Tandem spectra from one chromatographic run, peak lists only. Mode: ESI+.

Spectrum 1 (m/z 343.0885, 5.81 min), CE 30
	(55.055 20)
	(85.029 25)
	(117.037 29)
	(119.053 294)
	(132.048 24)
	(137.060 23)
	(147.048 1000)
	(165.055 78)
	(181.035 72)

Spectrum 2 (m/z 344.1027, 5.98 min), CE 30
	(85.029 24)
	(182.050 1000)
	(344.103 399)

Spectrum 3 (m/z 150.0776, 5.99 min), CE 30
	(150.049 7)
	(150.055 5)
	(150.078 1000)
	(150.100 7)

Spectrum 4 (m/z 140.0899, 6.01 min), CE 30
	(95.068 5)
	(97.084 71)
	(113.079 20)
	(140.090 1000)

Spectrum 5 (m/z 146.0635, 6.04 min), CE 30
	(55.055 229)
	(61.011 308)
	(65.006 120)
	(75.026 36)
	(81.034 47)
	(82.065 226)
	(87.026 202)
	(98.060 213)
	(100.076 26)
	(101.042 159)
	(118.065 39)
	(128.050 49)
	(129.037 102)
	(146.061 1000)

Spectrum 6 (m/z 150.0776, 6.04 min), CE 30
	(68.050 8)
	(150.078 1000)

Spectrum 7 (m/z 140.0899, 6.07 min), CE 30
	(97.084 77)
	(113.079 18)
	(140.090 1000)

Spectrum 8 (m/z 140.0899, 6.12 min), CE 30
	(97.084 76)
	(113.079 21)
	(140.090 1000)

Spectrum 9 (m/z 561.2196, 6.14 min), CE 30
	(60.056 1000)

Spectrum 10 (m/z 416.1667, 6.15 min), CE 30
	(60.056 1000)
	(150.077 77)

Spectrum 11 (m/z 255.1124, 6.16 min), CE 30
	(60.056 1000)
	(124.039 67)
	(132.048 22)

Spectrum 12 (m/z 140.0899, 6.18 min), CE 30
	(97.084 68)
	(113.079 24)
	(140.090 1000)

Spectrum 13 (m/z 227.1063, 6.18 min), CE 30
	(196.064 1000)

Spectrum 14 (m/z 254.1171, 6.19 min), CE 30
	(59.061 1000)

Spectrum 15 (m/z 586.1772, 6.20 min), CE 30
	(196.064 1000)
	(391.121 75)

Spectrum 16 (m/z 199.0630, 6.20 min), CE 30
	(100.076 19)
	(101.079 68)
	(115.095 33)
	(155.037 9)
	(199.063 1000)

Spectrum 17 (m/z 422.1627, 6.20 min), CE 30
	(196.064 1000)
	(227.106 115)

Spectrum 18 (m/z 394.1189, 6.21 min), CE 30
	(196.064 937)
	(197.067 1000)
	(198.059 825)
	(199.063 763)

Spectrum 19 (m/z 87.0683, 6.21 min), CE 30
	(53.047 540)
	(62.829 548)
	(70.065 1000)

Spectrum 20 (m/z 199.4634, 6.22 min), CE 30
	(71.068 92)
	(100.076 283)
	(101.079 1000)
	(110.007 84)
	(115.095 508)
	(155.036 106)

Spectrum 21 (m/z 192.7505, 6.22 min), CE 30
	(92.908 777)
	(152.115 634)
	(161.059 1000)

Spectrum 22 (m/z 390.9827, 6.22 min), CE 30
	(196.064 1000)

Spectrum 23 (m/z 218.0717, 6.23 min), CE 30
	(114.091 1000)
	(172.133 229)

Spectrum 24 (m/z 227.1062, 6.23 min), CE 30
	(196.064 1000)

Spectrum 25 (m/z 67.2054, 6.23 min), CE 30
	(60.799 973)
	(63.860 1000)

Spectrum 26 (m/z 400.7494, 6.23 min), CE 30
	(51.265 512)
	(71.311 535)
	(72.011 667)
	(132.712 789)
	(142.407 603)
	(177.372 658)
	(218.035 843)
	(218.055 1000)
	(392.516 739)

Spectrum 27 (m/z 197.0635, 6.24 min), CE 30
	(100.076 19)
	(101.079 55)
	(108.011 5)
	(115.095 25)
	(153.041 9)
	(197.067 1000)

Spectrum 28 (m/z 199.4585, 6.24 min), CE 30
	(71.068 91)
	(100.076 328)
	(101.079 1000)
	(110.008 100)
	(115.095 530)
	(155.036 147)

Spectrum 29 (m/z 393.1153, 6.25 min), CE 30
	(196.064 1000)
	(197.067 112)
	(198.059 759)

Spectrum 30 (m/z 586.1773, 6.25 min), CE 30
	(196.064 1000)
	(391.121 62)

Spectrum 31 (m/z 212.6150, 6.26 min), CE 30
	(53.491 54)
	(57.384 52)
	(69.376 57)
	(82.027 57)
	(128.428 55)
	(171.003 62)
	(196.064 1000)

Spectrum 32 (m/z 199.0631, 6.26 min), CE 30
	(71.068 5)
	(100.076 15)
	(101.079 64)
	(115.095 29)
	(155.037 9)
	(199.063 1000)

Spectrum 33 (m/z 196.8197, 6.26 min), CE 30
	(100.076 409)
	(101.079 1000)
	(115.095 536)
	(153.041 186)

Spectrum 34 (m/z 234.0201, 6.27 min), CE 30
	(218.233 9)
	(234.020 1000)

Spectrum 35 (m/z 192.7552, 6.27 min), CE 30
	(50.956 858)
	(58.621 1000)
	(58.861 889)
	(157.073 925)
	(162.301 857)
	(165.571 865)

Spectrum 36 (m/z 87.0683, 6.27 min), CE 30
	(66.910 690)
	(70.065 1000)
	(72.727 698)
	(79.440 701)
	(83.411 733)

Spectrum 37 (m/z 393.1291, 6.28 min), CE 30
	(196.064 1000)
	(197.067 114)
	(198.059 803)

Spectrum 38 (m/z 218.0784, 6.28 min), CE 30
	(114.091 1000)

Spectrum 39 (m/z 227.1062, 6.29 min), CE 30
	(196.064 1000)

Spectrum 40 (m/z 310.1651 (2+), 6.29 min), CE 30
	(59.073 32)
	(114.565 36)
	(126.068 32)
	(175.039 23)
	(207.065 32)
	(251.091 1000)
	(252.095 81)
	(280.122 24)
	(310.165 724)
	(332.125 103)

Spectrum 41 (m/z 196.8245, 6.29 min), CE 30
	(100.076 373)
	(101.079 1000)
	(115.095 482)
	(153.041 160)

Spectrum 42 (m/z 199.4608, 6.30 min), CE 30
	(71.069 95)
	(100.076 279)
	(101.079 1000)
	(110.007 89)
	(115.095 488)
	(155.037 153)

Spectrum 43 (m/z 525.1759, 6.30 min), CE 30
	(150.055 798)
	(168.066 1000)
	(330.118 87)

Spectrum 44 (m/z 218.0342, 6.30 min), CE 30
	(114.092 1000)

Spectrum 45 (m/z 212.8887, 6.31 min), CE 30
	(51.927 45)
	(62.405 47)
	(196.064 1000)

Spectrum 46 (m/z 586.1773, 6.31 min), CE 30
	(196.064 1000)
	(214.713 22)
	(391.120 54)

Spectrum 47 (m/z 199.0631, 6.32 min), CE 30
	(71.068 6)
	(100.076 17)
	(101.079 62)
	(115.095 28)
	(155.037 9)
	(199.063 1000)

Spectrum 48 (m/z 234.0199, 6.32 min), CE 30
	(234.020 1000)

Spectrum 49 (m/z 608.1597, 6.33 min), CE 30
	(218.046 1000)
	(413.102 75)

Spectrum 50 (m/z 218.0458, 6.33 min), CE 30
	(114.092 16)
	(218.046 1000)

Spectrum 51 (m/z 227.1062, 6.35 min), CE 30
	(196.064 1000)

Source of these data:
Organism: Arabidopsis thaliana
MS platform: Thermo Q Exactive HF hybrid Orbitrap
Material: plant tissue
Method: HILIC amide, positive mode
Data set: Arabidopsis Nit1 knockout metabolomics
